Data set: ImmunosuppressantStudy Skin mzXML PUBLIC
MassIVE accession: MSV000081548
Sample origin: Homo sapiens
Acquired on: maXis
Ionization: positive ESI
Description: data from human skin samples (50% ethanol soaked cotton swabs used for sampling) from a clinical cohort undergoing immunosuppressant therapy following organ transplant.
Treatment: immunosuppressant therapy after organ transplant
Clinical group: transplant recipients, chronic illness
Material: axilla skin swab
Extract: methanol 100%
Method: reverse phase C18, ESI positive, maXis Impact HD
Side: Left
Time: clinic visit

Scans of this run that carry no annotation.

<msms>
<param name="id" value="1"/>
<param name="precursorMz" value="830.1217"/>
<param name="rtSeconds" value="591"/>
<moz>99.0795 115.0775 115.1126 116.1141 117.0924 159.1370 173.1535 175.1331 231.1951 232.1919 233.1750 234.1766 255.1573 289.2367 291.2168 311.2221 313.1997 369.2588 371.2403 387.2733 427.2976 429.2805 445.3127 485.3426 487.3249 543.3882 561.3864 601.4246</moz>
<RelativeIntensity>5 5 45 5 50 5 100 20 35 5 31 8 8 7 6 14 7 18 13 8 5 16 6 6 9 12 5 8</RelativeIntensity>
</msms>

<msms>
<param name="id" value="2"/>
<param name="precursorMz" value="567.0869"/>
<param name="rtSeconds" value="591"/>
<moz>115.1124 117.0906 173.1533 231.1953 311.2231 369.2583 370.2505 371.2407 429.2813 445.3126 447.2940 487.3252 563.3799</moz>
<RelativeIntensity>28 29 100 27 24 22 22 39 40 32 23 21 28</RelativeIntensity>
</msms>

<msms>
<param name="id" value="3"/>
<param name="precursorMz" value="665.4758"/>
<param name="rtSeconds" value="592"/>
<moz>115.0784 115.1139 117.0923 173.1539 174.1604 191.0228 231.1950 232.1968 233.1721 283.2630 295.8972 309.2836 311.2173 312.2267 349.2625 369.2628 399.2401 427.2945 429.2855 445.3132 504.9281 573.3941 654.4247 660.4800</moz>
<RelativeIntensity>26 58 43 100 28 23 38 28 21 35 25 42 25 20 30 31 23 23 42 32 21 19 20 19</RelativeIntensity>
</msms>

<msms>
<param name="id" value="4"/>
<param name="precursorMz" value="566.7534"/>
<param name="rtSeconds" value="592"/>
<moz>117.0902 173.1531 231.1937 311.2189 369.2636 371.2416 387.2742 389.2489 427.3044 429.2848 430.2851 445.3062 485.3452 505.3384 561.3928 563.3777</moz>
<RelativeIntensity>36 100 37 33 39 45 38 28 24 35 21 26 22 38 21 46</RelativeIntensity>
</msms>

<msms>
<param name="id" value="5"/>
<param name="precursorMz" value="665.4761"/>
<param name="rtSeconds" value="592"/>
<moz>50.8971 115.1109 117.0894 127.0799 173.1536 195.9685 214.1571 231.1983 233.1716 291.2242 309.2747 311.2201 369.2663 371.2395 372.2496 429.2863 436.9405 445.3204 447.2909 485.3545 515.3606 546.3592 553.3877 621.4239 663.4689</moz>
<RelativeIntensity>27 34 44 23 100 35 36 26 31 24 27 39 26 34 30 53 36 40 27 32 31 31 24 29 30</RelativeIntensity>
</msms>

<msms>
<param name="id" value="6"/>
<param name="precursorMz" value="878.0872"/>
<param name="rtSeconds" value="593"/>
<moz>146.0563 173.1555 223.1409 267.1216 287.2366 297.1318 299.1572 312.0021 317.8651 318.8884 409.9399 439.8856 777.9916 810.3435 843.4899 843.5905 844.0920 844.2143 844.2568 844.5938 845.0971 845.6002 849.3333 855.1061 874.1063 874.6056 874.7036 875.5532</moz>
<RelativeIntensity>2 3 2 3 2 2 3 2 3 2 2 2 2 2 3 76 100 3 4 44 26 8 2 3 2 2 2 2</RelativeIntensity>
</msms>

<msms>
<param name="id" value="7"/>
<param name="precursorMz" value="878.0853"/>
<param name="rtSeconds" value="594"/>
<moz>83.0591 98.0749 119.0876 249.1085 297.9083 301.6943 309.2840 507.0386 525.3715 601.1088 737.9717 742.5826 807.4158 842.8038 843.5894 844.0939 844.3019 844.5963 845.0956 845.6042 846.1107 856.2192 858.2133 872.5778 873.1308 873.6168 874.1087 875.1028</moz>
<RelativeIntensity>3 3 3 3 3 3 4 3 3 3 3 3 4 3 100 96 4 53 22 7 5 3 3 3 3 3 5 3</RelativeIntensity>
</msms>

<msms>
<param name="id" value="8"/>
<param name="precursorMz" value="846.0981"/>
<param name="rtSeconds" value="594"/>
<moz>843.5925 844.0946 844.5953</moz>
<RelativeIntensity>93 100 46</RelativeIntensity>
</msms>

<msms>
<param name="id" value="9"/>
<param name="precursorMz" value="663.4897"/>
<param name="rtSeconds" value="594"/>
<moz>115.1131 173.1541 231.1936 255.1584 272.2003 309.2827 311.2166 313.1957 317.8788 368.9516 371.2416 387.2741 429.2800 445.3197 485.3467 487.3259 503.3478 553.3764 563.3699 621.4290 641.9464 661.4736</moz>
<RelativeIntensity>65 100 100 33 40 36 34 48 39 35 52 32 45 33 38 40 32 36 33 30 33 36</RelativeIntensity>
</msms>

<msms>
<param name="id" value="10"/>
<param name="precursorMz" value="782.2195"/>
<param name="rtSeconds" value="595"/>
<moz>99.0832 115.0755 117.0919 157.1207 175.1340 233.1772 389.2447 409.2652 429.2642 438.2898 447.2922 448.3003 487.3183 496.3337 496.7729 496.8409 503.3156 505.3350 526.3670 554.3750 563.3736 599.8107 603.3953 621.4222 681.4655 699.9885 721.2964 737.4985</moz>
<RelativeIntensity>44 66 69 69 58 68 47 60 42 60 80 76 88 59 43 43 42 100 42 52 65 62 53 82 52 52 44 94</RelativeIntensity>
</msms>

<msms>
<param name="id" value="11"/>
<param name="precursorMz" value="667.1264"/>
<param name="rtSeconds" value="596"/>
<moz>115.0797 115.1117 117.0891 123.0424 173.1565 174.1591 207.1110 214.1512 231.1976 283.2634 313.1984 368.9544 485.3341 503.3485 631.4485 667.1265</moz>
<RelativeIntensity>7 10 5 5 11 7 4 4 7 5 4 4 5 5 6 100</RelativeIntensity>
</msms>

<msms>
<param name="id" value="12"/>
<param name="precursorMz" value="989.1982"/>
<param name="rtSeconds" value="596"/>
<moz>115.1143 159.1356 173.1541 174.1632 175.1477 226.9457 231.1938 232.1986 233.0261 243.1753 255.1573 272.6997 303.0550 326.9112 342.7690 353.8704 369.1199 400.8620 405.3321 672.7954 678.4479 729.8624 843.5933 981.5823 986.7111 987.0030 987.2371 989.1977</moz>
<RelativeIntensity>8 6 17 6 6 7 15 6 6 6 7 7 6 6 8 6 6 6 6 6 6 6 8 7 7 11 7 100</RelativeIntensity>
</msms>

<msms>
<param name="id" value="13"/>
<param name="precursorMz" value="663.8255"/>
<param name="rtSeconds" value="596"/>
<moz>87.0418 90.9705 115.1125 173.1538 214.1600 226.9499 263.9570 327.2101 369.2487 389.2373 408.2762 485.3504 487.3228 544.3909 613.4357 621.4153 658.4712 661.4458</moz>
<RelativeIntensity>21 21 32 100 21 31 42 21 25 32 28 21 30 34 27 40 21 21</RelativeIntensity>
</msms>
